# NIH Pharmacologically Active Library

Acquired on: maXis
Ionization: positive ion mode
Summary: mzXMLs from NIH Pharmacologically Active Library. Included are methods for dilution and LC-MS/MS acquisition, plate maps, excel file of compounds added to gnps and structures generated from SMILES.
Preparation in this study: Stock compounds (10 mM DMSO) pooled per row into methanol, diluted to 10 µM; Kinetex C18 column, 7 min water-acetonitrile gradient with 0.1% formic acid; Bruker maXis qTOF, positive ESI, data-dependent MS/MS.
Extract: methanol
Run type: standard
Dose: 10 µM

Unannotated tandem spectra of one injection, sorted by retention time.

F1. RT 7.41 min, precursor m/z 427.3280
10 to 40% at m/z 109.1066, 126.0596, 177.0886, 183.1090, 190.9920, 233.1566, 268.0628, 276.2286, 277.0860, 313.1701, 313.3004, 313.7798, 314.1324, 343.2605, 368.2706, 372.1884, 373.1259, 385.2615, 400.3766, 410.8547, 424.3268.
over 40% at m/z 427.3343.

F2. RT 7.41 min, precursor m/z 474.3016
over 40% at m/z 135.1153, 147.1143, 150.1352, 183.0821, 231.2126, 250.0634, 254.1858, 256.1920, 263.0420, 297.0812, 306.1260, 321.0776, 362.1855, 385.2763, 411.0444, 418.2477, 432.0681, 454.4305, 456.4512, 457.3076, 465.3874, 471.3749.

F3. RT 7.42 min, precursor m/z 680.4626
up to 10% at m/z 251.0465, 261.2083, 392.3521, 439.2924, 511.2630, 577.4949.
10 to 40% at m/z 327.0744, 384.1536, 440.2029, 496.2667, 497.2921, 552.3300, 567.3041, 608.3912, 609.3970, 663.4474, 665.4566.
over 40% at m/z 383.1391, 439.2000, 495.2637, 551.3284, 607.3876.

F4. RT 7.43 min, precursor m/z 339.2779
over 40% at m/z 107.0868, 123.9698, 128.1441, 129.1057, 132.0808, 153.1178, 163.1456, 182.1513, 185.1180, 196.0977, 198.1353, 212.1477, 218.1787, 233.0318, 240.2729, 241.8056, 268.2386, 276.1324, 280.1840, 296.1212, 302.2287, 339.2803.

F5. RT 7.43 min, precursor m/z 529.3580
10 to 40% at m/z 77.0159, 81.0123, 117.0658, 119.0837, 123.1159, 143.8803, 152.1145, 159.1084, 191.1569, 193.1553, 203.1787, 210.0822, 261.1150, 293.1830, 311.2953, 327.2193, 365.2324, 403.2249, 414.7649, 509.3780, 525.8423.
over 40% at m/z 529.3637.

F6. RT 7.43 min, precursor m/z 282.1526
10 to 40% at m/z 59.9548, 64.0288, 91.0530, 105.0709, 107.0500, 108.0619, 109.0961, 135.0874, 148.0935, 151.1954, 152.0556, 183.1018, 184.1084, 184.1662, 197.0860, 209.0881, 223.1111.
over 40% at m/z 119.0837, 120.0551, 183.0645, 226.0947, 282.1540.

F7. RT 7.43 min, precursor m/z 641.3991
10 to 40% at m/z 220.1799, 243.1197, 477.2089, 483.1011, 549.9744, 584.4017, 624.3699, 628.4647, 639.5461.
over 40% at m/z 101.0608, 134.0968, 188.1118, 219.1701, 313.2051, 338.1719, 527.3084, 541.9891, 545.8466, 557.8629, 567.3431, 568.3512, 639.4335.

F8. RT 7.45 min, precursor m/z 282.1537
10 to 40% at m/z 95.0911, 120.0958, 131.0739, 155.0721, 160.0789, 171.1005, 179.0663, 193.0963, 196.0697, 196.1101, 197.0827, 222.1093, 237.1424, 239.1111, 248.9891, 267.1303.
over 40% at m/z 107.0490, 119.0856, 120.0558, 180.0810, 183.0644, 226.0972.

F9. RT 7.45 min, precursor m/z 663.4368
up to 10% at m/z 101.0568, 251.0441, 307.1086, 328.1066, 352.3280, 363.1749, 495.3329, 497.2763, 553.3350, 661.4088, 661.4669.
10 to 40% at m/z 327.0791, 384.1412, 440.2045, 496.2680, 552.3282, 607.3880, 608.3886.
over 40% at m/z 383.1401, 439.1987, 495.2639, 551.3239.

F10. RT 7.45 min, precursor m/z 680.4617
up to 10% at m/z 158.9627, 161.0979, 219.0880, 299.7490, 327.0773, 634.9477, 664.4551, 665.4477.
10 to 40% at m/z 251.0489, 363.1756, 383.1414, 440.2031, 441.2199, 552.3270, 608.3906, 663.4452, 680.4561.
over 40% at m/z 439.1994, 495.2627, 496.2688, 551.3264, 607.3852.

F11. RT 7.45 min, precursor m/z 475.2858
up to 10% at m/z 65.0714, 67.9788, 137.0073, 153.0669, 175.0159, 189.1669, 210.1745, 241.1035, 250.8550, 255.9624, 264.1469, 273.0716, 305.1696, 364.1738, 472.3541, 473.1253, 473.3665.
10 to 40% at m/z 252.0501, 307.1074, 308.1110, 363.1715.
over 40% at m/z 251.0456.

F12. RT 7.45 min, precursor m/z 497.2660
10 to 40% at m/z 109.0981, 123.0982, 131.0898, 171.0358, 201.1693, 239.0865, 241.9170, 309.1183, 318.3760, 325.1756, 340.1842, 342.3020, 385.1514, 450.1295, 450.4335, 453.7981, 458.4314, 482.4590.
over 40% at m/z 227.1716, 441.2120, 442.2125, 495.3571.

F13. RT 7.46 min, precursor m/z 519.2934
over 40% at m/z 71.9863, 135.1151, 180.9659, 186.1378, 200.1430, 220.0288, 252.0512, 258.0364, 266.1563, 356.0851, 362.3130, 363.1698, 406.2231, 425.2313, 443.1553, 463.2553, 467.2307, 481.2601, 489.2229, 503.2482, 512.3334, 517.4515.

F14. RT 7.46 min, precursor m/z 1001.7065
up to 10% at m/z 184.9746, 335.7130, 336.2383, 337.2573, 338.2555, 339.3990, 340.0190, 341.2977, 355.0643, 439.2046, 490.7385, 497.2503, 551.3348, 607.3799, 607.3950, 608.3928, 664.4582, 665.4682.
10 to 40% at m/z 340.2883, 685.4311, 686.4415.
over 40% at m/z 339.2856.

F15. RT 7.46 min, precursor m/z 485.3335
over 40% at m/z 63.0783, 95.0851, 109.0963, 109.1124, 110.0983, 123.1136, 124.0607, 136.0538, 150.0911, 231.0701, 298.1831, 320.1755, 337.0746, 343.2416, 364.8634, 368.3008, 441.2969, 470.3033, 482.2517, 482.4886, 483.3442, 483.4685.

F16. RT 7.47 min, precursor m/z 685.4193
over 40% at m/z 440.2007, 441.2150, 496.2530, 498.2915, 519.2501, 553.3199, 609.4294.

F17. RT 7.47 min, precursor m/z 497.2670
10 to 40% at m/z 148.1252, 151.1417, 178.9263, 183.0660, 185.1536, 186.1272, 189.1727, 234.2247, 240.7671, 291.1090, 293.1117, 299.2017, 309.1272, 313.2477, 314.2772, 344.1573, 385.1408, 385.2764, 443.2152, 495.1716.
over 40% at m/z 441.2150, 442.2121.

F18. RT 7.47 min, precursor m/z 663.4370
up to 10% at m/z 251.0457, 328.0797, 363.1745, 441.2103, 497.2710, 498.2838, 519.2590, 520.2645, 553.3351, 661.4697.
10 to 40% at m/z 307.1098, 327.0766, 384.1418, 440.2050, 552.3311, 607.3896, 608.3924.
over 40% at m/z 383.1377, 439.2029, 495.2647, 496.2670, 551.3287.

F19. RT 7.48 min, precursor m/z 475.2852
up to 10% at m/z 123.9678, 153.0715, 153.1105, 175.0163, 232.0851, 233.0333, 250.0616, 250.8270, 250.8869, 251.1307, 253.0464, 309.1121, 325.1204, 363.3258, 364.1681, 364.1725, 473.3399.
10 to 40% at m/z 252.0488, 308.1114.
over 40% at m/z 251.0470, 307.1096, 363.1716.

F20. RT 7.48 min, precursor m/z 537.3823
up to 10% at m/z 110.0713, 159.1286, 179.1047, 185.1022, 214.0213, 251.0473, 307.1134, 308.1095, 336.8084, 343.1241, 346.8246, 361.4238, 366.1844, 381.1969, 482.4675, 490.5320, 535.4022.
10 to 40% at m/z 252.0452, 363.1631, 441.2227, 498.2787.
over 40% at m/z 497.2786.

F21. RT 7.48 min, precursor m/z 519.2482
over 40% at m/z 109.0671, 178.1604, 184.8964, 219.1768, 239.8076, 251.0477, 301.1812, 308.1152, 331.1342, 339.2895, 371.7970, 387.1344, 402.8217, 470.3601, 470.8437, 481.2915, 481.3577, 481.3970, 497.3398, 503.2276, 516.9397, 517.3655.

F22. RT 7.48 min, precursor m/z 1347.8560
up to 10% at m/z 519.2698, 663.4608, 664.4517, 685.5298, 688.4399.
10 to 40% at m/z 687.4397.
over 40% at m/z 685.4343, 686.4382.

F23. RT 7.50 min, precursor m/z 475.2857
up to 10% at m/z 147.1138, 153.0718, 175.0165, 252.0822, 253.0528, 364.1719.
10 to 40% at m/z 252.0503, 308.1129, 363.1720.
over 40% at m/z 251.0470, 307.1100.

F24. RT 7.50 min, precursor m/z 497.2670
up to 10% at m/z 107.0890, 129.8942, 235.0516, 240.9093, 247.2214, 276.7650, 291.1107, 467.3048, 475.2986, 495.3031.
10 to 40% at m/z 123.1183, 131.0058, 206.2061, 222.1246, 289.0370, 354.3303, 385.1578, 442.2183, 443.2036, 488.6518, 495.3599.
over 40% at m/z 441.2131.

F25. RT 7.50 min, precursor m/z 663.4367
up to 10% at m/z 251.0436, 307.1072, 328.0795, 363.1722, 441.2105, 495.3375, 497.2711, 498.2816, 519.2603, 553.3330, 608.4001, 663.4369.
10 to 40% at m/z 327.0789, 384.1429, 440.2089, 496.2682, 552.3264, 607.3875.
over 40% at m/z 383.1390, 439.2027, 495.2628, 551.3282.

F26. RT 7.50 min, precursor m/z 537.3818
up to 10% at m/z 101.0610, 127.0337, 144.8946, 175.1315, 182.1516, 227.9527, 241.1102, 252.0530, 297.1888, 308.1118, 364.1719, 499.2813, 515.2852, 535.4117, 535.6973.
10 to 40% at m/z 251.0468, 307.1062, 363.1682, 441.2195, 442.2283, 498.2731.
over 40% at m/z 497.2745.

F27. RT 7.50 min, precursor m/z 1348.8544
up to 10% at m/z 688.4479.
10 to 40% at m/z 687.4453.
over 40% at m/z 685.4326, 686.4370.

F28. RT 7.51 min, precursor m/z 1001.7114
up to 10% at m/z 185.1131, 225.1457, 275.1185, 322.1309, 341.2908, 351.8955, 368.1984, 439.2000, 497.2737, 511.2974, 514.7883, 663.4478, 686.5258.
10 to 40% at m/z 338.2091, 340.2890, 495.2627, 519.2573, 551.3309, 607.3802, 685.4298, 686.4352.
over 40% at m/z 339.2869.

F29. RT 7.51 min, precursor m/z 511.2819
10 to 40% at m/z 121.0620, 133.0665, 134.0210, 161.1235, 165.1630, 167.8804, 173.1669, 182.8938, 202.1137, 205.2069, 229.1532, 230.1517, 242.7975, 243.2164, 277.1559, 355.1700, 438.8677, 445.7998, 508.3463, 509.3917.
over 40% at m/z 275.1152, 276.1176.

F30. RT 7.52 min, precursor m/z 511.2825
over 40% at m/z 95.0871, 109.1044, 174.0976, 188.1091, 189.1287, 208.8896, 229.1562, 230.1453, 230.1694, 258.8685, 275.1202, 277.3012, 318.1169, 318.7882, 374.2838, 390.0649, 408.7914, 470.3466, 471.2276, 494.3432, 495.4192, 508.2736.

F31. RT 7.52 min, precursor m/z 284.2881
10 to 40% at m/z 200.1971, 214.1172.
over 40% at m/z 96.9594, 102.0929, 111.0821, 116.1116, 121.0969, 130.1481, 131.0626, 132.1334, 142.8722, 172.1701, 173.8981, 183.8665, 184.1097, 198.1293, 215.0911, 223.7647, 224.1400, 225.1483, 228.1327, 228.2439.

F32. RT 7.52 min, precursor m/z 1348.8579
up to 10% at m/z 519.2574, 688.4438.
10 to 40% at m/z 687.4402.
over 40% at m/z 685.4349, 686.4379.

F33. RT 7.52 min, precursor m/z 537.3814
up to 10% at m/z 145.1005, 179.1605, 204.1359, 364.1454, 497.4946, 517.2515, 521.4972, 534.3981.
10 to 40% at m/z 213.0845, 251.0492, 252.0504, 280.3422, 307.1113, 308.1098, 363.1692, 364.1734, 436.0903, 442.2204, 499.2856.
over 40% at m/z 441.2139, 497.2780, 498.2769.

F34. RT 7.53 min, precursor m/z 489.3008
10 to 40% at m/z 107.0888, 109.1023, 137.1321, 164.1514, 188.1473, 256.1409, 277.3410, 281.2127, 322.1277, 329.1592, 376.2772, 434.2841, 443.3566, 487.3012, 487.4199.
over 40% at m/z 251.0490, 265.0604, 307.1043, 321.1251, 363.1768, 377.1880, 378.1861.

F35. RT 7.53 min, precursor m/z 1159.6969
up to 10% at m/z 137.9663, 150.1180, 218.2434, 237.8725, 276.1589, 392.1314, 441.2143, 495.4325, 497.3404, 497.3748, 498.2797, 499.2898, 499.4944, 501.4032, 520.2593, 664.3856, 687.4388, 688.4449, 703.4334.
10 to 40% at m/z 497.2779.
over 40% at m/z 685.4333, 686.4392.

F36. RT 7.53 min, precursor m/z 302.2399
10 to 40% at m/z 91.0520, 106.0574, 148.0790, 172.8446, 174.1265, 186.0320, 195.7885, 204.1388, 212.1355, 213.2327, 230.1483, 245.1788, 271.1903, 273.2362, 285.1246, 300.1782.
over 40% at m/z 174.0952, 212.2378, 272.2033, 277.1665, 286.2139, 287.2175.

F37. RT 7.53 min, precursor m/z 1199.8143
up to 10% at m/z 232.2638, 259.2016, 416.2539, 460.0567, 480.6631, 519.2625, 520.0891, 532.4031, 539.3908, 540.3866, 541.4446, 543.4742, 572.4409, 665.4172, 687.4328, 689.4639, 705.5084, 829.4822.
10 to 40% at m/z 538.3965, 685.4324, 686.4313.
over 40% at m/z 537.3905.

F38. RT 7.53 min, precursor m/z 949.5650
10 to 40% at m/z 251.0411, 285.1146, 285.1956, 288.2169, 439.1992, 440.2083, 475.2982, 496.2669, 519.2684, 552.3289, 608.3901, 663.4445, 664.4581, 685.4416, 742.2447, 946.4020.
over 40% at m/z 307.1079, 363.1697, 419.2335, 495.2648, 551.3226, 607.3864.

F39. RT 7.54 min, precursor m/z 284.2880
over 40% at m/z 87.0859, 95.0851, 102.0884, 116.1073, 134.0876, 150.0864, 155.9036, 167.0747, 172.1623, 174.8575, 184.1069, 186.0917, 197.1264, 198.1237, 207.7722, 212.1393, 224.1132, 240.1658, 241.1902, 268.1051, 268.2136, 282.2266.

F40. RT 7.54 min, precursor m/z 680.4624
up to 10% at m/z 147.1142, 297.9118, 307.1067, 327.0755, 363.1707, 384.1394, 442.2186, 553.3332, 605.9277, 636.9207, 664.4504.
10 to 40% at m/z 383.1392, 440.2049, 496.2673, 497.2725, 552.3315, 607.3869, 608.3914, 663.4490.
over 40% at m/z 439.2027, 495.2651, 551.3279.

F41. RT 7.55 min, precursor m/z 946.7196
10 to 40% at m/z 251.0435, 284.1999, 285.1910, 307.1095, 307.1381, 364.1782, 439.2057, 440.2139, 475.2967, 476.2912, 496.2671, 519.2523, 552.3271, 553.3318, 607.3946, 608.3851, 664.4451.
over 40% at m/z 363.1688, 419.2324, 495.2657, 551.3271, 663.4582.

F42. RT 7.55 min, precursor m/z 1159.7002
up to 10% at m/z 226.9544, 309.1150, 441.2148, 461.4111, 468.8630, 493.3083, 495.4019, 496.2615, 499.2799, 501.3858, 501.4192, 519.2654, 684.9664, 685.5822, 686.3058, 688.4498.
10 to 40% at m/z 495.2593, 497.2749, 498.2862, 687.4364.
over 40% at m/z 685.4344, 686.4370.

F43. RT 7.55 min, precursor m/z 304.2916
10 to 40% at m/z 91.0504, 107.0724, 132.0900, 135.0852, 147.9458, 171.0932, 174.0924, 197.7849, 202.1248, 212.1443, 212.2376, 229.1470, 244.1699, 258.1820, 265.0277, 272.1966, 273.1540, 279.0973, 287.2210, 288.2245.
over 40% at m/z 286.2156, 302.2474.

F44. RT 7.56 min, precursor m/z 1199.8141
up to 10% at m/z 241.1840, 284.3254, 323.1600, 396.9785, 442.9252, 451.3172, 460.4155, 495.2739, 529.4406, 534.4627, 536.3924, 641.5756, 705.4870, 707.5224.
10 to 40% at m/z 519.2620, 539.4008, 539.4095, 607.3935, 686.4270.
over 40% at m/z 537.3927, 538.3963, 685.4287.

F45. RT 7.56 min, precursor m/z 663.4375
up to 10% at m/z 147.1167, 251.0459, 307.1082, 328.0834, 329.0787, 363.1711, 441.2093, 553.3369, 608.3967, 661.4797, 663.4462.
10 to 40% at m/z 327.0775, 384.1418, 440.2052, 496.2671, 497.2715, 552.3300, 607.3844.
over 40% at m/z 383.1394, 439.2030, 495.2650, 551.3276.

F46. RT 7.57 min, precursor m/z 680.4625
up to 10% at m/z 307.1006, 328.0862, 363.1841, 495.9149, 497.2723, 610.3886, 664.4532, 678.4191.
10 to 40% at m/z 327.0734, 383.1397, 384.1453, 440.2036, 441.2201, 496.2680, 552.3315, 553.3256, 608.3935, 663.4486.
over 40% at m/z 439.2019, 495.2646, 551.3243, 607.3874.

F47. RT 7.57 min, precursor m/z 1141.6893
up to 10% at m/z 481.2749, 481.3567, 495.2665, 496.2642, 497.2806, 551.3316, 552.3273, 553.3287, 607.3910, 608.3929, 663.4563, 664.4515, 687.4350.
10 to 40% at m/z 480.2712, 686.4358.
over 40% at m/z 479.2670, 685.4332.

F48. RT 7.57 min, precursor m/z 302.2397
up to 10% at m/z 106.0689, 110.0797, 123.8437, 174.1301, 202.1259, 214.1232, 230.1528, 244.1717, 246.1804, 253.8622, 260.2155, 271.1852, 273.1994, 285.9287, 286.0566.
10 to 40% at m/z 189.1535, 212.2355, 231.1522, 272.1984, 287.2212, 288.2306.
over 40% at m/z 286.2151.

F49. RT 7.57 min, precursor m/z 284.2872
over 40% at m/z 104.8719, 107.0848, 116.9712, 133.1284, 158.0984, 160.1194, 184.1124, 185.1189, 186.1326, 194.1074, 196.1119, 212.1502, 222.9320, 232.1305, 241.1749, 243.0734, 254.9734, 257.1200, 266.1956, 272.2306, 282.1416, 282.2218.

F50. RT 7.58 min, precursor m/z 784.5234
up to 10% at m/z 91.0094, 94.0593, 106.0616, 308.1151, 363.0451, 398.1495, 470.2910, 496.2747, 551.3217, 619.1873, 686.4575.
10 to 40% at m/z 123.0961, 363.1678, 383.1446, 419.2429, 458.2744, 479.2567, 495.2612, 607.3926, 685.4293.
over 40% at m/z 122.0959, 124.0859.

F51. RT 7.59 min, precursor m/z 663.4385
up to 10% at m/z 147.1176, 251.0460, 307.1076, 328.0791, 363.1735, 441.2066, 497.2703, 553.3337, 554.3404, 608.3900, 609.3924, 661.4803.
10 to 40% at m/z 327.0779, 384.1433, 440.2039, 496.2664, 552.3309, 607.3894.
over 40% at m/z 383.1399, 439.2018, 495.2646, 551.3265.

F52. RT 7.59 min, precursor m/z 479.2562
10 to 40% at m/z 97.0888, 133.0593, 143.0863, 147.1165, 155.0770, 201.7908, 207.0439, 246.7705, 252.0164, 252.0471, 253.0589, 259.1599, 317.0420, 351.2715, 365.1776, 366.2067, 391.9691, 432.3697, 436.2813, 477.2566.
over 40% at m/z 251.0485, 308.1113.

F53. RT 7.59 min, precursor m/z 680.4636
up to 10% at m/z 327.0784, 384.1433, 441.2036, 497.2672, 553.3358, 554.3420, 610.3857, 677.4489, 680.4618.
10 to 40% at m/z 307.1049, 384.1483, 440.2052, 608.3917, 663.4460, 664.4514.
over 40% at m/z 383.1405, 439.2030, 495.2658, 496.2686, 551.3265, 552.3324, 607.3862.

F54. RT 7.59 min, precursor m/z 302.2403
10 to 40% at m/z 66.9635, 93.1061, 145.0884, 174.0935, 184.9286, 189.1176, 224.7750, 230.1508, 231.1562, 234.2700, 238.9604, 245.1758, 249.0833, 259.0285, 271.1938, 272.1990, 277.1701, 284.6978, 288.2211, 288.2310.
over 40% at m/z 286.2155, 287.2201.

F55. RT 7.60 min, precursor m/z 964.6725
up to 10% at m/z 103.9241, 184.8934, 256.1472, 280.1455, 286.2145, 298.1728, 299.2000, 300.2150, 301.1616, 301.2381, 302.1623, 302.1888, 304.2534, 304.2967, 305.2322, 305.3064, 467.2522, 520.2766, 686.4389.
10 to 40% at m/z 303.2508, 685.4390.
over 40% at m/z 302.2468.

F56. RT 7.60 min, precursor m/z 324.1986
10 to 40% at m/z 135.0804.
over 40% at m/z 55.9268, 92.0509, 105.0675, 120.0521, 121.0618, 134.0737, 149.0955, 166.0730, 167.0713, 168.0757, 184.0257, 186.0699, 196.0754, 196.1180, 210.0879, 212.0788, 213.0786, 216.8489, 216.9776, 226.1547, 253.1204.

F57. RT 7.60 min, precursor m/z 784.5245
up to 10% at m/z 46.0154, 67.0157, 122.0493, 307.1110, 363.1653, 419.2319, 439.1989, 496.2649, 498.2672, 533.3218, 551.3278, 552.3343, 607.3834, 663.4439, 685.4351, 686.4532, 780.5153.
10 to 40% at m/z 107.0705, 123.0920, 124.0852, 495.2635.
over 40% at m/z 122.0958.

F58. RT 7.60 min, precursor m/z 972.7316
10 to 40% at m/z 309.1304, 312.2665, 313.2353, 349.3902, 440.2047, 461.9667, 498.2813, 519.2573, 552.3317, 603.8224, 608.3889, 609.4034, 665.4645, 685.4344.
over 40% at m/z 439.1991, 495.2622, 496.2693, 497.2717, 551.3273, 607.3934, 663.4484, 664.4494.

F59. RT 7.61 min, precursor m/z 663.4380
up to 10% at m/z 147.1158, 251.0461, 252.0538, 307.1108, 308.1100, 363.1721, 385.1436, 441.2089, 497.2698, 553.3311, 608.3909.
10 to 40% at m/z 327.0777, 328.0799, 384.1439, 440.2069, 496.2675, 552.3309, 607.3893.
over 40% at m/z 383.1403, 439.2023, 495.2649, 551.3279.

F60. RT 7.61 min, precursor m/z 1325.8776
up to 10% at m/z 302.8131, 357.0508, 519.2601, 551.4966, 551.9033, 553.3300, 609.3825, 666.4598, 686.4307, 687.4943.
10 to 40% at m/z 383.1365, 439.1983, 496.2680, 497.2671, 552.3311, 608.3912, 665.4514.
over 40% at m/z 495.2647, 551.3276, 607.3873, 663.4515, 664.4570.
